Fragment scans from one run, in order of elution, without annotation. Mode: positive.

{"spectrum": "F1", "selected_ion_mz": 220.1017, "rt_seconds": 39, "mz": [67.0208,69.9959,72.0112,81.0384,85.0338,86.0655,90.0254,91.0254,93.0404,95.0198,96.0519,97.9946,112.0463,113.0327,116.0067,124.0501,125.0527,141.0311,142.0625,160.0742,184.0771,202.0889], "i": [9,23,6,11,18,7,39,6,7,44,26,76,9,24,9,100,7,10,36,6,29,25]}

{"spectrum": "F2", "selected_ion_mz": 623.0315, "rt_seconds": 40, "mz": [269.9225,287.9355,289.9305,290.9168,291.9282,331.9427,351.9511,353.9460,393.9636,413.9707,415.9665,455.9835,457.9783,475.9904,477.9854,540.0045,541.0073,558.0156,623.0322], "i": [4,4,6,4,4,11,8,5,20,13,12,16,6,19,34,91,10,28,100]}

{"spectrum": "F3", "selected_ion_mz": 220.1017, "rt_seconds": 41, "mz": [67.0224,69.9961,72.0123,83.0184,85.0338,90.0251,95.0198,96.0516,97.9948,103.0471,105.0424,113.0338,124.0501,132.0761,136.0385,141.0322,142.0634,158.0392,160.0745,184.0775,202.0894,220.1042], "i": [5,11,12,8,12,34,29,18,56,7,6,18,100,6,5,6,36,6,7,17,24,5]}

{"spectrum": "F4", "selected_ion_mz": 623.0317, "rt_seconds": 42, "mz": [289.9303,331.9443,351.9510,373.9575,393.9632,395.9590,413.9722,415.9665,455.9821,457.9782,475.9916,477.9858,478.9804,540.0036,541.0064,558.0143,623.0316], "i": [5,10,9,4,17,4,12,10,15,5,19,33,4,87,9,32,100]}

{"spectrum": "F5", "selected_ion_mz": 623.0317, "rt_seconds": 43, "mz": [289.9314,290.9151,331.9442,351.9505,353.9473,393.9633,413.9711,415.9665,455.9830,457.9777,475.9901,477.9860,540.0032,541.0056,558.0146,623.0314], "i": [7,4,12,7,4,19,12,14,17,6,19,34,91,9,27,100]}

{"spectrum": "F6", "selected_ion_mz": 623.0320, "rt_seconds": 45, "mz": [269.9254,289.9306,331.9438,351.9532,353.9487,393.9637,413.9709,415.9670,455.9832,457.9788,475.9904,477.9857,540.0043,541.0073,558.0146,623.0312], "i": [4,5,10,7,4,21,12,12,16,6,19,34,87,9,27,100]}

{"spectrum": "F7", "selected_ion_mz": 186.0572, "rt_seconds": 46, "mz": [67.0217,68.0162,69.0366,70.0344,91.0249,95.0194,96.0146,97.0362,101.0326,112.0490,123.0187,123.0483,128.0432,140.0470,141.0493,168.0443], "i": [3,3,24,6,3,7,5,4,2,25,8,2,3,100,8,12]}

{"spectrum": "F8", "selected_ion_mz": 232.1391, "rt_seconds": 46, "mz": [74.0271,83.0165,84.9978,86.0307,86.0651,95.0209,105.0425,107.0571,109.0371,133.0811,134.0728,135.0202,137.0387,144.0780,148.0095,153.0321,155.0468,173.0595,174.0720,181.0258,212.1510,232.1369], "i": [10,7,100,6,10,5,8,7,5,5,6,5,5,13,8,6,8,13,5,5,11,5]}

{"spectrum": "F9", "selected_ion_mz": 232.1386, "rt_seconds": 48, "mz": [79.0215,84.0487,84.9977,86.0670,93.0404,95.0204,97.0345,107.0201,109.0374,121.0386,123.0553,125.0336,127.0509,144.0799,149.0731,153.0332,155.0522,171.0204,173.0587,188.0535,212.1480,232.1378], "i": [7,6,100,6,7,11,4,5,5,5,8,5,7,14,4,7,5,6,9,4,5,8]}

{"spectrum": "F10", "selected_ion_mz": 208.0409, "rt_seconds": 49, "mz": [91.0235,93.0405,105.0053,109.0374,118.0399,122.0366,128.0242,131.0210,132.0219,145.9999,146.0371,147.0031,147.0392,148.0169,150.0325,160.0159,164.0536,165.0002,177.9957,188.0836,205.9910,206.0986], "i": [7,4,5,7,9,4,51,6,8,15,100,7,9,13,5,6,5,6,5,5,17,4]}

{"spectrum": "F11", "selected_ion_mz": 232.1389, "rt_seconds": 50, "mz": [79.0235,84.9976,86.0008,86.0667,91.0251,95.0557,105.0421,107.0223,109.0369,111.0168,121.0407,123.0536,125.0336,130.0507,131.0619,137.0388,139.0517,140.0503,144.0798,173.0612,188.0526,212.1486], "i": [6,100,7,27,10,6,11,8,7,5,6,8,10,6,6,6,9,5,8,10,11,10]}

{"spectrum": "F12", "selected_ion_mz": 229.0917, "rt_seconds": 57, "mz": [70.0320,79.0230,86.0664,91.0243,93.0407,105.0421,107.0207,107.0584,109.0382,109.0729,116.0432,117.0440,119.0595,121.0391,123.0541,133.0398,135.0563,138.0672,145.0422,147.0576,149.0370,163.0546], "i": [14,12,28,39,11,32,9,31,11,7,38,25,74,18,8,7,100,26,8,25,10,28]}

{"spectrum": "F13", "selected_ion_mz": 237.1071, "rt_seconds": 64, "mz": [91.0224,95.0564,103.0261,105.0414,116.0236,117.0313,120.0547,121.0577,123.0533,124.0872,130.0408,131.0248,132.0563,133.0574,144.0216,146.0015,147.0267,166.0659,172.0182,173.0215,192.0819,200.0174], "i": [3,3,10,11,5,7,100,8,4,4,9,3,48,4,6,5,3,15,16,5,12,5]}

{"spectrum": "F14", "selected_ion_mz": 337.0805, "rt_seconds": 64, "mz": [84.0127,95.0204,113.0328,129.0078,135.0188,137.0221,140.0471,157.0041,175.0173,179.0128,185.0218,194.0631,203.0356,204.0365,207.0115,223.0195,227.0453,241.1128,267.0331,281.1338,335.1078,337.0800], "i": [6,5,6,17,7,5,7,29,8,7,7,7,100,11,6,6,6,6,5,5,6,28]}

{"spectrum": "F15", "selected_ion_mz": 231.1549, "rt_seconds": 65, "mz": [70.0322,72.0477,73.0505,81.0370,83.0180,85.0016,86.0662,91.0248,93.0413,95.0207,105.0429,109.0371,109.0750,116.0444,119.0594,120.0624,121.0380,123.0159,133.0776,139.0534,144.0217,170.0011], "i": [25,51,6,6,6,7,100,7,10,6,8,10,7,61,15,6,6,9,13,6,10,10]}

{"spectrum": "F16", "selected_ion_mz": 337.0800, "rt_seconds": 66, "mz": [122.0333,129.0079,136.0179,136.0384,139.0510,140.0457,157.0034,158.0615,175.0170,185.0232,187.0010,203.0346,204.0384,205.0374,289.1041,321.1338,337.0823], "i": [6,12,6,7,8,8,36,8,28,27,5,100,10,7,6,5,29]}

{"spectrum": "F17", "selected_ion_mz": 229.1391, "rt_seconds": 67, "mz": [70.0326,72.0484,79.0217,83.0182,86.0661,87.0700,91.0257,93.0392,95.0197,98.9449,105.0420,107.0226,109.0386,116.0441,119.0588,121.0364,123.0158,123.0555,125.0323,126.0285,139.0538,167.0508], "i": [23,26,8,5,81,5,7,6,6,5,12,7,12,100,15,13,7,9,6,5,5,11]}

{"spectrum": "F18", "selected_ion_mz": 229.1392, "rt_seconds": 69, "mz": [70.0321,72.0468,86.0653,91.0241,93.0385,95.0205,95.0569,100.9957,105.0406,107.0592,109.0366,116.0437,117.0476,119.0607,121.0390,123.0201,135.0554,137.0349,149.0352,149.0732,167.0500,183.0813], "i": [47,7,79,15,6,12,6,5,14,11,8,100,12,26,15,5,11,6,10,6,5,5]}

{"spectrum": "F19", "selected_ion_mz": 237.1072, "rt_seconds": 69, "mz": [91.0247,93.0396,103.0253,105.0053,105.0431,107.0224,116.0237,117.0387,119.0587,120.0547,121.0580,129.0466,130.0405,131.0262,132.0553,133.0603,144.0218,146.0005,166.0649,172.0171,200.0157,218.1357], "i": [3,4,8,10,7,5,10,3,3,100,7,3,6,9,15,4,5,4,8,21,16,6]}

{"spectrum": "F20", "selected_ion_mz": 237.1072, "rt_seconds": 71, "mz": [82.0305,90.9171,91.0253,93.0415,98.9463,103.0249,105.0062,105.0417,116.0199,120.0550,121.0576,129.0441,130.0046,132.0557,144.0198,146.0008,165.0437,172.0198,173.0201,189.0455,200.0154,201.0204], "i": [5,5,7,7,8,11,27,16,11,100,9,6,5,14,20,9,8,59,8,6,33,10]}

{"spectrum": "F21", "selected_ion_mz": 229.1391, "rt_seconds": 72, "mz": [69.0356,70.0325,71.0354,79.0219,86.0662,91.0246,93.0405,95.0195,105.0433,109.0367,116.0438,117.0441,119.0589,121.0385,123.0559,139.0147,139.0531,149.0719,150.0682,151.0532,155.0485,165.0673], "i": [4,30,4,4,47,11,9,6,9,7,100,8,17,11,11,4,5,4,4,4,4,7]}

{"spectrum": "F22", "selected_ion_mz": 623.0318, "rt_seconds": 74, "mz": [269.9233,289.9300,290.9182,311.9361,329.9470,331.9440,333.9420,351.9524,353.9466,373.9551,393.9636,395.9591,413.9707,415.9663,455.9823,457.9783,475.9905,477.9855,540.0041,541.0084,558.0146,623.0320], "i": [4,7,4,4,4,13,4,9,4,4,22,4,16,14,20,7,21,39,99,10,33,100]}

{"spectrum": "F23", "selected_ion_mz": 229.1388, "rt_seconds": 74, "mz": [70.0323,86.0664,91.0239,93.0411,95.0193,103.0249,105.0420,107.0217,109.0375,116.0440,117.0459,119.0606,121.0381,121.0762,123.0553,135.0190,135.0583,137.0356,139.0516,151.0518,167.0498,229.1369], "i": [40,31,6,6,3,4,7,6,7,100,10,4,6,4,5,6,8,4,3,3,6,4]}

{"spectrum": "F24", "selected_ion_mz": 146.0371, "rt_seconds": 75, "mz": [65.0057,77.0070,81.0022,90.0164,91.0246,92.0296,93.0287,94.0354,95.0206,103.0267,104.0217,105.0156,116.0224,117.0313,118.0386,119.0426,128.0239,129.0248,146.0372], "i": [1,3,1,1,17,1,1,2,2,1,8,2,1,10,9,1,8,2,100]}

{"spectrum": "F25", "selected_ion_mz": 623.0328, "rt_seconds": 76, "mz": [289.9327,290.9168,331.9453,351.9534,393.9644,413.9713,415.9664,455.9825,457.9795,475.9899,477.9856,540.0037,541.0058,558.0147,623.0314], "i": [5,4,8,8,19,10,13,18,5,18,33,88,9,29,100]}

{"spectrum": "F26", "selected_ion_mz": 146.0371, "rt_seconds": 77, "mz": [77.0065,91.0247,92.0274,94.0347,95.0200,104.0217,105.0169,117.0311,118.0387,128.0244,129.0240,146.0370], "i": [3,16,1,1,1,6,2,11,9,7,1,100]}

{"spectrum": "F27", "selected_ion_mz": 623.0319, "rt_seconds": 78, "mz": [289.9328,291.9288,331.9438,333.9408,351.9517,353.9464,393.9636,413.9712,415.9665,455.9839,457.9792,475.9906,477.9851,478.9833,540.0039,541.0060,558.0145,623.0314], "i": [6,4,9,4,7,4,17,12,11,17,5,20,34,4,89,9,28,100]}

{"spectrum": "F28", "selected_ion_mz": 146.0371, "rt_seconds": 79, "mz": [65.0052,77.0071,91.0242,92.0265,94.0346,95.0197,104.0217,105.0170,117.0309,118.0387,119.0400,128.0245,129.0263,146.0370], "i": [1,4,15,1,1,1,7,2,10,10,1,8,1,100]}

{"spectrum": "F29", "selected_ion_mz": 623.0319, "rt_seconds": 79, "mz": [289.9310,331.9438,333.9398,351.9519,353.9471,393.9639,395.9594,413.9702,415.9662,455.9826,457.9788,475.9907,477.9852,540.0037,541.0073,558.0149,623.0319], "i": [5,10,4,7,4,18,4,13,12,16,5,19,34,89,9,30,100]}

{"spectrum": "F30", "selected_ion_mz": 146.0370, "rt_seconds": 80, "mz": [65.0064,77.0068,89.0088,90.0146,91.0248,92.0278,94.0367,95.0207,103.0268,104.0221,105.0191,117.0314,118.0381,128.0244,129.0240,146.0370], "i": [1,4,1,1,14,1,1,2,1,6,1,10,7,7,1,100]}

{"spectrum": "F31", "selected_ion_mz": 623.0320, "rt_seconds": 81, "mz": [289.9307,331.9441,333.9406,351.9519,393.9634,413.9702,415.9671,455.9821,457.9797,475.9898,477.9851,540.0037,541.0074,558.0147,623.0314], "i": [6,9,4,8,17,13,12,17,6,20,35,93,10,27,100]}

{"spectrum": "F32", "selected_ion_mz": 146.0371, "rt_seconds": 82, "mz": [65.0068,77.0074,89.0089,91.0245,93.0259,94.0362,95.0200,104.0219,105.0076,105.0161,116.0240,117.0312,118.0392,119.0430,128.0247,129.0251,146.0370], "i": [1,2,1,15,1,1,1,6,1,1,1,8,8,1,7,1,100]}

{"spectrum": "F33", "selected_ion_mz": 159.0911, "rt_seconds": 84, "mz": [69.9955,72.0113,89.0088,92.0234,105.0058,114.0277,116.0229,120.0183,130.0396,131.0505,144.0221], "i": [27,100,47,11,12,32,79,18,19,11,38]}

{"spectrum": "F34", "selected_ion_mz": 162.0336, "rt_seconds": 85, "mz": [89.0088,90.0110,92.0200,94.0355,116.0234,117.0266,120.0181,134.0358,144.0210,145.0253,162.0336], "i": [21,2,3,3,48,3,6,2,33,2,100]}

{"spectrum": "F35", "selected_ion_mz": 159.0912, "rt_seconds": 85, "mz": [69.9960,72.0125,73.0156,89.0086,92.0200,94.0370,103.0289,114.0289,116.0229,120.0181,130.0417,133.0276,134.0353,144.0217], "i": [20,87,8,42,5,6,7,20,100,18,6,8,13,46]}

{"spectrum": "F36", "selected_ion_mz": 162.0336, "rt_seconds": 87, "mz": [89.0087,90.0127,92.0200,94.0355,116.0231,117.0264,120.0179,134.0350,144.0209,145.0243,162.0337], "i": [19,2,1,2,46,2,7,2,27,4,100]}

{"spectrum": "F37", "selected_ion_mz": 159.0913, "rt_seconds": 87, "mz": [69.9959,72.0122,89.0079,96.9773,114.0288,116.0232,120.0186,134.0351,144.0211], "i": [26,79,33,7,21,100,22,13,73]}

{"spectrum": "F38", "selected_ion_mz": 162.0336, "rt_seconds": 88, "mz": [89.0085,90.0101,92.0202,94.0357,116.0229,117.0276,120.0184,134.0359,144.0212,145.0246,162.0336], "i": [22,1,2,1,52,2,5,4,31,3,100]}

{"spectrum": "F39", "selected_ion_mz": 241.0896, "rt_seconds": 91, "mz": [91.0249,93.0399,97.0357,105.0420,109.0372,111.0175,119.0595,121.0023,122.0065,123.0561,135.0561,136.9997,137.0393,151.0952,161.0393,181.0746,195.0809,230.0157,241.0892], "i": [16,6,5,6,8,6,8,100,9,4,9,5,5,5,8,5,4,5,25]}

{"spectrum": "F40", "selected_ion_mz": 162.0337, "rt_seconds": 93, "mz": [89.0088,90.0120,92.0198,94.0349,105.0067,116.0230,117.0264,120.0191,134.0365,144.0213,145.0233,162.0336], "i": [24,1,2,1,1,53,5,7,3,27,2,100]}

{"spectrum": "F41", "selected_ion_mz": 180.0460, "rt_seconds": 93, "mz": [77.0065,81.0012,95.0205,105.0059,106.0095], "i": [14,2,10,100,8]}

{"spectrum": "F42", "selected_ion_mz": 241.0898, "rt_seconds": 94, "mz": [65.0036,91.0264,93.0401,105.0051,105.0431,109.0386,109.0742,111.0189,121.0028,122.0061,131.0592,133.0403,133.0759,135.0556,137.0379,149.0095,151.0513,162.0334,179.0548,197.0977,198.0327,241.0905], "i": [5,7,5,16,7,7,4,5,100,5,5,7,5,5,4,5,4,4,4,6,9,46]}

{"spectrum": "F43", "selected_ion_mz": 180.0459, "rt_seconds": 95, "mz": [77.0065,81.0019,95.0198,105.0058,106.0092], "i": [19,2,10,100,5]}

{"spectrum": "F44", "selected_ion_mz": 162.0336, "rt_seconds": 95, "mz": [89.0088,90.0104,92.0180,94.0360,105.0050,116.0228,117.0079,117.0259,120.0185,134.0350,144.0210,145.0244,162.0337], "i": [21,1,3,3,4,51,2,5,8,3,25,2,100]}

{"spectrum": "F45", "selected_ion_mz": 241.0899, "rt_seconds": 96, "mz": [81.0387,83.0184,84.9974,91.0229,93.0402,95.0551,99.0534,105.0054,105.0422,119.0594,121.0033,122.0065,123.0573,125.0358,139.0519,159.0937,161.0747,192.0120,197.0990,198.0319,210.0260,241.0890], "i": [7,6,7,6,13,7,7,76,7,6,62,8,17,8,6,7,7,8,8,35,8,100]}

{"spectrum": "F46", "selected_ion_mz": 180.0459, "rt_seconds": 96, "mz": [77.0067,81.0023,95.0197,105.0058,106.0090], "i": [22,2,11,100,5]}

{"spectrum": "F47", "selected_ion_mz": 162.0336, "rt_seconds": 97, "mz": [77.0073,89.0086,92.0197,94.0379,95.0225,105.0056,116.0229,117.0255,120.0178,129.0182,134.0344,144.0208,145.0276,162.0337], "i": [3,25,3,2,3,19,58,4,6,2,3,27,2,100]}

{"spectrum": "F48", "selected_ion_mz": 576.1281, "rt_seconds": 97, "mz": [105.0060,174.0023,192.0146,210.0270,217.9961,228.0388,236.0079,237.0107,254.0194,255.0228,272.0314,309.0800,327.0921,328.0952,345.1030,353.0718,358.0519,371.0848,397.0642,398.0692,415.0747,416.0783], "i": [9,17,26,33,30,33,57,7,100,12,38,10,27,6,31,8,5,12,58,8,79,20]}

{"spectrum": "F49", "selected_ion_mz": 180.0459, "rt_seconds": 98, "mz": [77.0068,81.0020,95.0199,105.0058,106.0093], "i": [21,2,12,100,5]}

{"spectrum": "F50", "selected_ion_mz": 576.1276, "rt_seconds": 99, "mz": [105.0055,174.0023,180.0452,192.0143,210.0266,217.9963,228.0381,236.0077,254.0195,255.0231,272.0320,309.0824,327.0908,345.1029,346.1047,353.0725,358.0540,371.0847,397.0653,398.0680,415.0745,416.0781], "i": [10,13,7,23,36,34,34,58,100,13,38,7,27,28,8,9,6,13,39,12,74,20]}

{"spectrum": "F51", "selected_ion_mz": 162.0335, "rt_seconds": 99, "mz": [77.0072,89.0087,90.0126,94.0363,104.0208,105.0055,116.0236,120.0179,144.0201,162.0337], "i": [10,22,3,3,4,29,65,6,27,100]}

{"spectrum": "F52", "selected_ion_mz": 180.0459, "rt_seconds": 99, "mz": [77.0066,95.0198,105.0060,106.0095], "i": [22,12,100,5]}

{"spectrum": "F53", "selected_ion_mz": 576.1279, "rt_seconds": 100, "mz": [105.0059,174.0031,180.0429,192.0136,210.0265,217.9955,224.0119,228.0380,236.0081,254.0198,255.0238,272.0311,309.0840,327.0904,345.1013,371.0825,395.1564,397.0636,398.0707,415.0741,416.0778,417.0797], "i": [10,9,6,29,39,25,5,18,45,100,11,37,8,23,25,9,5,39,7,75,16,5]}

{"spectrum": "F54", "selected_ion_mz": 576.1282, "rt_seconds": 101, "mz": [174.0049,192.0153,210.0269,217.9955,224.0124,228.0386,236.0071,237.0087,254.0186,255.0202,272.0294,283.1013,309.0821,327.0945,345.1030,358.0492,371.0826,395.1543,397.0651,398.0684,415.0757,416.0840], "i": [12,33,42,28,10,48,38,13,100,10,35,7,11,29,31,7,18,8,49,14,100,19]}

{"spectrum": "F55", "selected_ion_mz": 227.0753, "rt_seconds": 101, "mz": [91.0242,93.0400,95.0190,97.0351,105.0420,107.0230,107.0578,108.0620,115.0285,117.0441,119.0585,121.0395,129.0444,132.0304,135.0571,137.0348,137.0736,153.0696,163.0530,164.0572,165.0693,210.0227], "i": [21,14,8,6,23,8,31,7,10,21,44,23,7,9,100,7,12,7,25,10,7,7]}

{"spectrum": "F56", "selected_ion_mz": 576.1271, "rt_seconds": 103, "mz": [105.0048,174.0021,180.0457,192.0151,210.0278,217.9950,228.0386,236.0074,237.0142,254.0197,255.0220,272.0305,309.0827,327.0905,328.0971,345.1027,346.1024,358.0539,371.0836,397.0648,415.0754,416.0767], "i": [8,19,7,27,32,31,30,48,7,100,11,32,6,29,8,22,10,7,13,36,78,16]}

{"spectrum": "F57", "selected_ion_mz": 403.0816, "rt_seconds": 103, "mz": [105.0054,106.0092,144.0422,169.1137,174.0006,180.0452,192.0149,202.0304,210.0256,223.0770,224.0128,225.0207,225.0569,225.0923,228.0401,236.0082,254.0182,272.1381,295.0894,300.0735,344.0656,401.1783], "i": [100,7,7,12,9,21,8,30,9,29,47,14,18,16,13,6,10,11,18,6,6,9]}

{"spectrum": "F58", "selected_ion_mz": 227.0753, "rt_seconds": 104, "mz": [79.0235,91.0240,93.0396,103.0269,105.0431,107.0585,109.0737,111.0539,117.0439,119.0597,121.0386,123.0544,135.0567,137.0710,147.0570,150.9803,163.0539,166.0066,168.9901,181.0658,194.0041,209.0293], "i": [6,30,8,5,14,59,6,7,22,39,9,8,100,5,5,6,33,10,6,7,9,27]}

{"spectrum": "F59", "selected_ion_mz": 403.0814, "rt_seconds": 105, "mz": [105.0055,134.0353,169.1118,180.0470,192.0134,202.0290,205.1003,210.0265,221.0628,223.0783,224.0126,224.0836,225.0542,225.0942,226.0925,254.0180,272.1375,295.0905,296.0981,300.0685,344.0659,401.1711], "i": [100,8,15,24,11,27,6,8,7,38,61,7,13,18,8,9,9,17,7,7,7,9]}

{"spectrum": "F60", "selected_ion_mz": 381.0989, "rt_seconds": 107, "mz": [105.0054,105.0433,106.0115,118.0386,120.0555,135.0566,136.0394,164.0858,166.0290,167.0865,180.0471,202.0297,203.0338,210.0265,223.0721,230.0852,230.1232,254.0201,295.0897,295.1519,325.1646,343.1744], "i": [20,3,3,3,4,5,3,8,3,4,7,100,13,5,4,3,12,7,14,5,4,4]}

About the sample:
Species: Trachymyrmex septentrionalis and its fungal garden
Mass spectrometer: impact HD
Study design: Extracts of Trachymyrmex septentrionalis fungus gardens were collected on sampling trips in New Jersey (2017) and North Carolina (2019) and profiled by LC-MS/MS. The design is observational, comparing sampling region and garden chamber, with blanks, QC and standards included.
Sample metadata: latitude and longitude as deposited: 34.92 N, 79.35 W; chamber: top; extract: dichloromethane:methanol 2:1; material: fungus garden
Title: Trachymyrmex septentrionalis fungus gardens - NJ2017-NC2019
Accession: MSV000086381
